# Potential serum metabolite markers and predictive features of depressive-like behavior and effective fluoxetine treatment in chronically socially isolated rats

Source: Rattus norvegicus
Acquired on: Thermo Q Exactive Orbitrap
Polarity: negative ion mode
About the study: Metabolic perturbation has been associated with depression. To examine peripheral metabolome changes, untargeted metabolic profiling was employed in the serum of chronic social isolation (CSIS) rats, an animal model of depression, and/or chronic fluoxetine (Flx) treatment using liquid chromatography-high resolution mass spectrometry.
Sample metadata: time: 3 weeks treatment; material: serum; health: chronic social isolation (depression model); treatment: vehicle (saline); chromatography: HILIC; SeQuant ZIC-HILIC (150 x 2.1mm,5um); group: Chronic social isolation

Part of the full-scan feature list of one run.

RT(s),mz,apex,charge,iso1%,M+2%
999,253.056,7.4e4,-,-,-
999,169.076,3.5e4,-,-,-
999,185.013,3.3e4,-,-,-
999,314.008,2.5e4,-,-,-
999,362.875,2.0e4,-,-,-
1003,116.908,1.7e5,-,-,-
1003,346.125,2.1e4,-,-,-
1003,335.157,1.5e4,-,-,-
1006,132.869,3.2e5,-,-,-
1006,89.023,2.8e5,-,-,-
1006,174.003,2.4e5,-,-,-
1006,136.864,9.0e4,-,-,-
1006,219.135,7.1e4,-,-,-
1006,77.015,1.3e4,-,-,-
1009,148.045,1.4e4,-,-,-
1012,225.100,3.1e5,-,-,-
1012,89.003,6.8e4,-,-,-
1012,164.948,1.3e4,-,-,-
1012,267.072,1.2e4,-,-,-
1012,108.047,1.1e4,-,-,-
1012,316.115,9.8e3,-,-,-
1012,165.020,7.9e3,-,-,-
1016,126.937,4.5e5,-,-,-
1016,129.057,3.9e5,-,-,-
1016,291.028,3.8e5,-,-,-
1016,128.934,2.8e5,-,-,-
1016,135.031,2.1e5,1,5,-
1016,213.086,2.1e5,-,-,-
1016,391.129,1.9e5,-,-,-
1016,274.177,1.5e5,-,-,-
1016,153.114,1.4e5,-,-,-
1016,332.032,1.4e5,1,12,-
1016,129.977,1.3e5,-,-,-
1016,131.073,1.2e5,-,-,-
1016,293.176,1.0e5,1,16,-
1016,281.000,8.5e4,-,-,-
1016,172.959,7.5e4,-,-,-
1016,102.958,7.2e4,-,-,-
1016,198.024,7.0e4,-,-,-
1016,140.987,5.8e4,-,-,-
1016,149.046,4.6e4,-,-,-
1016,230.076,4.1e4,-,-,-
1016,178.052,4.1e4,-,-,-
1016,281.073,3.3e4,-,-,-
1016,277.140,3.3e4,-,-,-
1016,218.964,3.3e4,-,-,-
1016,154.948,3.1e4,-,-,-
1016,459.116,3.0e4,-,-,-
1016,148.992,2.6e4,-,-,-
1016,289.033,2.5e4,-,-,-
1016,89.049,2.5e4,-,-,-
1016,257.112,2.4e4,-,-,-
1016,270.971,2.4e4,-,-,-
1016,286.026,2.3e4,-,-,-
1016,104.955,2.2e4,-,-,-
1016,359.016,2.2e4,-,-,-
1016,176.057,2.1e4,-,-,-
1016,203.058,1.8e4,-,-,-
1016,144.031,1.7e4,-,-,-
1016,272.968,1.5e4,-,-,-
1016,171.067,1.2e4,-,-,-
1016,217.120,1.1e4,-,-,-
1016,338.197,9.0e3,-,-,-
1016,160.023,8.8e3,-,-,-
1016,236.106,8.6e3,-,-,-
1016,140.011,8.2e3,-,-,-
1016,160.041,8.1e3,-,-,-
1016,191.021,8.1e3,-,-,-
1016,265.148,7.7e3,-,-,-
1019,138.032,3.1e4,-,-,-
1019,194.083,1.6e4,-,-,-
1019,196.921,1.1e4,-,-,-
1019,127.005,7.8e3,-,-,-
1022,75.009,4.0e5,-,-,-
1022,101.025,3.6e5,-,-,-
1022,211.914,3.8e4,-,-,-
1022,213.911,2.3e4,-,-,-
1022,88.041,1.5e4,-,-,-
1022,335.055,1.4e4,-,-,-
1022,208.935,1.3e4,-,-,-
1022,101.982,1.2e4,-,-,-
1022,214.034,9.2e3,-,-,-
1022,289.049,8.2e3,-,-,-
1022,186.930,8.0e3,-,-,-
1026,262.989,2.1e4,-,-,-
1026,77.016,1.4e4,-,-,-
1026,158.016,1.2e4,-,-,-
1026,229.937,1.1e4,-,-,-
1026,186.924,1.1e4,-,-,-
1026,220.008,9.5e3,-,-,-
1026,118.006,8.3e3,-,-,-
1029,239.115,2.5e5,1,9,-
1029,324.092,1.4e4,-,-,-
1029,187.009,1.2e4,-,-,-
1029,175.006,1.1e4,-,-,-
1029,230.151,1.0e4,-,-,-
1029,129.040,8.4e3,-,-,-
1032,202.120,7.6e4,-,-,-
1032,89.034,5.9e4,-,-,-
1032,89.002,5.3e4,-,-,-
1036,75.009,3.7e5,-,-,-
1036,277.013,1.5e5,-,-,-
1036,187.043,8.6e4,-,-,-
1036,221.013,8.2e4,1,7,-
1036,251.077,4.6e4,-,-,-
1036,129.021,3.5e4,-,-,-
1036,266.984,3.1e4,-,-,-
1036,229.953,2.5e4,-,-,-
1036,186.046,2.2e4,-,-,-
1036,199.023,1.0e4,-,-,-
1039,157.013,2.8e5,-,-,-
1039,233.151,1.3e5,-,-,-
1039,89.002,6.9e4,-,-,-
1039,225.000,3.7e4,-,-,-
1039,171.987,2.0e4,-,-,-
1039,321.039,2.0e4,-,-,-
1039,256.956,1.6e4,-,-,-
1039,154.997,1.1e4,-,-,-
1042,127.004,7.5e3,-,-,-
1046,174.003,3.2e5,-,-,-
1046,101.025,3.1e5,-,-,-
1049,211.084,2.9e4,-,-,-
1049,352.854,9.2e3,-,-,-
1052,98.908,1.3e4,-,-,-
1052,394.890,8.3e3,-,-,-
1052,163.041,7.6e3,-,-,-
1055,61.988,5.1e5,-,-,-
1055,126.937,4.0e5,-,-,-
1055,146.940,3.1e5,-,-,-
1055,73.971,9.3e4,-,-,-
1055,215.033,2.8e4,-,-,-
1055,242.052,2.4e4,-,-,-
1055,272.089,8.9e3,-,-,-
1059,75.009,3.7e5,-,-,-
1059,203.937,2.6e4,-,-,-
1059,159.880,1.2e4,-,-,-
1059,110.001,7.8e3,-,-,-
1059,124.016,7.5e3,-,-,-
1062,129.057,3.5e5,-,-,-
1062,127.004,8.1e3,-,-,-
1065,116.908,2.3e5,-,-,-
1065,161.094,6.2e4,-,-,-
1065,89.048,5.9e4,-,-,-
1065,89.014,2.7e4,-,-,-
1065,74.025,1.2e4,-,-,-
1065,77.015,1.1e4,-,-,-
1069,118.905,2.2e5,-,-,-
1069,87.008,1.7e4,-,-,-
1069,121.914,9.4e3,-,-,-
1069,80.917,8.9e3,-,-,-
1072,89.028,2.4e5,-,-,-
1072,155.072,7.9e3,-,-,-
1075,112.991,1.3e4,-,-,-
1075,192.933,1.2e4,-,-,-
1075,217.030,1.0e4,-,-,-
1078,75.009,3.7e5,-,-,-
1078,293.135,2.7e4,-,-,-
1078,282.958,7.7e3,-,-,-
1082,71.014,9.4e4,-,-,-
1082,89.034,4.3e4,-,-,-
1082,129.021,3.2e4,-,-,-
1082,112.983,1.3e4,-,-,-
1085,89.002,6.5e4,-,-,-
1085,89.047,6.5e4,-,-,-
1088,375.138,5.7e4,-,-,-
1088,187.110,4.9e4,-,-,-
1088,230.126,3.1e4,-,-,-
1088,197.964,2.3e4,-,-,-
1088,146.962,2.3e4,-,-,-
1088,365.109,1.1e4,-,-,-
1088,233.155,8.1e3,-,-,-
1092,75.009,3.9e5,-,-,-
1092,146.940,3.2e5,-,-,-
1092,101.025,2.8e5,-,-,-
1092,86.000,1.6e5,-,-,-
1092,126.021,3.9e4,-,-,-
1092,127.941,1.4e4,-,-,-
1092,103.953,1.2e4,-,-,-
1092,127.005,9.8e3,-,-,-
1092,221.031,9.1e3,-,-,-
1095,89.016,4.0e4,-,-,-
1095,138.861,2.6e4,-,-,-
1098,89.047,7.0e4,-,-,-
1098,77.016,1.4e4,-,-,-
1102,89.003,4.8e4,-,-,-
1105,136.864,1.5e5,-,-,-
1105,96.970,4.6e4,-,-,-
1105,292.987,1.8e4,-,-,-
1105,269.025,1.7e4,-,-,-
1105,360.974,1.2e4,-,-,-
1105,170.945,9.5e3,-,-,-
1111,132.869,5.0e5,-,-,-
1111,134.866,3.4e5,-,-,-
1111,164.036,9.8e3,-,-,-
1111,177.013,9.4e3,-,-,-
1111,186.924,8.9e3,-,-,-
1111,129.961,8.4e3,-,-,-
1115,155.875,1.8e5,-,-,-
1115,86.000,1.3e5,-,-,-
1115,248.961,4.0e4,-,-,-
1115,316.948,2.2e4,-,-,-
1115,334.879,1.6e4,-,-,-
1115,77.016,1.4e4,-,-,-
1115,178.816,1.0e4,-,-,-
1115,452.922,8.4e3,-,-,-
1118,89.002,6.7e4,-,-,-
1118,384.935,1.2e4,-,-,-
1118,116.045,9.5e3,-,-,-
1118,178.950,8.0e3,-,-,-
1118,186.955,7.8e3,-,-,-
1118,127.005,7.8e3,-,-,-
1121,126.937,3.9e5,-,-,-
1121,326.903,1.4e4,-,-,-
1121,153.032,9.8e3,-,-,-
1121,306.919,9.2e3,-,-,-
1121,78.919,8.2e3,-,-,-
1121,125.037,7.5e3,-,-,-
1125,230.997,2.1e4,-,-,-
1128,89.036,2.6e4,-,-,-
1131,405.000,8.5e3,-,-,-
1134,61.988,4.8e5,-,-,-
1134,89.034,4.2e4,-,-,-
1134,138.032,2.6e4,-,-,-
1138,89.047,6.2e4,-,-,-
1138,89.004,4.0e4,-,-,-
1141,185.083,8.8e3,-,-,-
1144,132.869,3.7e5,-,-,-
1144,315.204,1.1e4,-,-,-
1148,238.950,1.5e4,-,-,-
1148,256.937,1.4e4,-,-,-
1148,89.041,9.4e3,-,-,-
1148,94.040,8.2e3,-,-,-
1148,204.049,7.5e3,-,-,-
1151,129.057,3.7e5,-,-,-
1151,116.908,2.3e5,-,-,-
1151,90.027,2.2e4,-,-,-
1151,148.981,1.9e4,-,-,-
1151,87.008,1.9e4,-,-,-
1151,337.013,1.6e4,-,-,-
1154,126.937,4.8e5,-,-,-
1154,118.905,2.4e5,-,-,-
1154,120.902,8.6e4,-,-,-
1154,146.984,5.3e4,-,-,-
1154,160.923,1.4e4,-,-,-
1154,141.057,1.0e4,-,-,-
1154,240.947,9.6e3,-,-,-
1157,128.934,3.2e5,-,-,-
1157,101.025,2.7e5,-,-,-
1157,77.016,1.4e4,-,-,-
1157,300.963,1.2e4,-,-,-
1161,122.026,1.1e5,-,-,-
1161,324.924,1.9e4,-,-,-
1161,302.942,1.4e4,-,-,-
1161,112.005,8.7e3,-,-,-
1164,232.976,2.1e4,-,-,-
1164,346.968,1.0e4,-,-,-
1164,238.932,8.9e3,-,-,-
1164,214.881,8.5e3,-,-,-
1167,89.003,7.0e4,-,-,-
1167,233.155,8.2e3,-,-,-
1171,160.843,3.3e5,-,-,-
1171,118.905,2.4e5,-,-,-
1171,159.870,2.7e4,-,-,-
1171,164.892,1.8e4,-,-,-
1171,188.057,1.3e4,-,-,-
1171,368.950,1.1e4,-,-,-
1171,123.029,1.1e4,-,-,-
1171,88.041,9.6e3,-,-,-
1174,112.042,1.3e4,-,-,-
1177,121.072,1.3e4,-,-,-
1177,187.009,7.9e3,-,-,-
1180,118.905,2.4e5,-,-,-
1180,89.002,7.0e4,-,-,-
1184,76.012,1.1e4,-,-,-
1187,129.057,3.9e5,-,-,-
1187,77.016,1.5e4,-,-,-
1187,86.025,7.7e3,-,-,-
1194,89.048,4.9e4,-,-,-
1200,89.034,4.3e4,-,-,-
1207,89.047,6.9e4,-,-,-
1207,242.944,5.8e4,-,-,-
1207,219.986,1.6e4,-,-,-
1207,130.967,1.6e4,-,-,-
1207,392.966,1.4e4,-,-,-
1207,150.955,1.2e4,-,-,-
1207,142.954,9.0e3,-,-,-
1210,304.914,1.1e5,-,-,-
1210,118.968,9.4e4,-,-,-
1210,188.972,8.5e4,-,-,-
1210,178.950,8.2e4,-,-,-
1210,348.940,3.6e4,-,-,-
1210,174.965,3.2e4,-,-,-
1210,191.947,2.6e4,-,-,-
1210,174.963,2.2e4,-,-,-
1210,416.928,1.8e4,-,-,-
1210,372.901,1.7e4,-,-,-
1210,166.925,1.5e4,-,-,-
1210,174.967,1.3e4,-,-,-
1210,130.876,1.3e4,-,-,-
1210,89.039,1.1e4,-,-,-
1210,478.898,7.9e3,-,-,-
1213,146.962,4.1e5,1,2,-
1213,126.937,4.1e5,-,-,-
1213,86.000,1.3e5,-,-,-
1213,286.970,4.6e4,-,-,-
1213,263.008,3.9e4,-,-,-
1213,208.954,1.6e4,-,-,-
1213,235.973,1.4e4,-,-,-
1213,193.878,1.2e4,-,-,-
1213,174.866,8.8e3,-,-,-
1213,159.980,8.4e3,-,-,-
1213,177.953,8.0e3,-,-,-
1217,218.983,2.5e5,-,-,-
1217,164.928,4.6e4,-,-,-
1217,130.060,3.0e4,-,-,-
1217,151.041,2.1e4,-,-,-
1217,89.006,1.2e4,-,-,-
1217,182.947,1.1e4,-,-,-
1217,172.099,1.0e4,-,-,-
1217,119.026,9.3e3,-,-,-
1217,386.894,9.2e3,-,-,-
1217,484.914,7.9e3,-,-,-
1220,75.009,3.7e5,-,-,-
1220,320.886,4.4e4,-,-,-
1220,145.052,3.8e4,-,-,-
1220,354.957,2.0e4,-,-,-
1220,318.907,1.9e4,-,-,-
1220,145.088,1.3e4,-,-,-
1220,89.042,1.3e4,-,-,-
1220,310.931,1.2e4,-,-,-
1220,460.954,1.2e4,-,-,-
1220,216.967,1.0e4,-,-,-
1220,528.940,8.9e3,-,-,-
1220,276.941,8.0e3,-,-,-
1223,89.003,6.0e4,-,-,-
1223,129.021,2.5e4,-,-,-
1223,197.023,1.7e4,-,-,-
1223,136.042,1.7e4,-,-,-
1223,398.983,1.1e4,-,-,-
1223,80.917,1.0e4,-,-,-
1223,172.978,9.7e3,-,-,-
1223,199.887,9.0e3,-,-,-
1223,118.060,8.6e3,-,-,-
1223,100.955,7.6e3,-,-,-
1230,330.996,1.9e4,-,-,-
1230,146.026,8.0e3,-,-,-
1230,118.006,7.9e3,-,-,-
1233,103.953,9.3e3,-,-,-
1233,129.040,8.4e3,-,-,-
1236,422.945,7.8e3,-,-,-
1240,121.031,1.1e5,-,-,-
1240,89.034,3.2e4,-,-,-
1240,199.027,7.9e3,-,-,-
1240,88.989,7.6e3,-,-,-
1243,126.937,4.2e5,-,-,-
1246,146.940,3.2e5,-,-,-
1246,72.993,3.2e4,-,-,-
1250,75.009,3.5e5,-,-,-
1250,116.908,2.3e5,-,-,-
1250,118.905,2.2e5,-,-,-
1250,375.022,7.6e3,-,-,-
1253,61.988,4.8e5,-,-,-
1253,160.843,4.4e5,-,-,-
1253,149.996,3.1e5,-,-,-
1253,71.014,8.4e4,-,-,-
1253,247.872,9.1e3,-,-,-
1253,115.005,7.6e3,-,-,-
1260,129.057,3.4e5,-,-,-
1260,89.046,3.5e4,-,-,-
1266,118.905,2.3e5,-,-,-
1266,83.025,7.0e4,-,-,-
1266,170.834,4.2e4,-,-,-
1266,186.915,8.2e3,-,-,-
1270,129.057,3.6e5,-,-,-
1270,89.003,6.5e4,-,-,-
1270,168.837,2.4e4,-,-,-
1270,172.831,2.0e4,-,-,-
1270,84.944,1.7e4,-,-,-
1270,174.830,9.1e3,-,-,-
1273,101.025,1.9e5,-,-,-
1273,89.048,6.2e4,-,-,-
1273,122.034,8.9e3,-,-,-
1276,160.843,4.7e5,-,-,-
1276,120.902,8.3e4,-,-,-
1276,135.031,3.5e4,-,-,-
1276,89.001,2.2e4,-,-,-
1276,304.025,9.2e3,-,-,-
1279,126.937,4.6e5,-,-,-
1279,128.934,3.0e5,-,-,-
1279,116.908,2.5e5,-,-,-
1279,118.905,2.4e5,-,-,-
1279,160.898,3.7e4,-,-,-
1283,75.009,3.6e5,-,-,-
1283,95.026,1.3e4,-,-,-
1283,163.041,7.8e3,-,-,-
1283,94.005,7.8e3,-,-,-
1286,61.988,4.7e5,-,-,-
1286,89.047,6.5e4,-,-,-
1286,89.007,1.2e4,-,-,-
1286,129.040,7.6e3,-,-,-
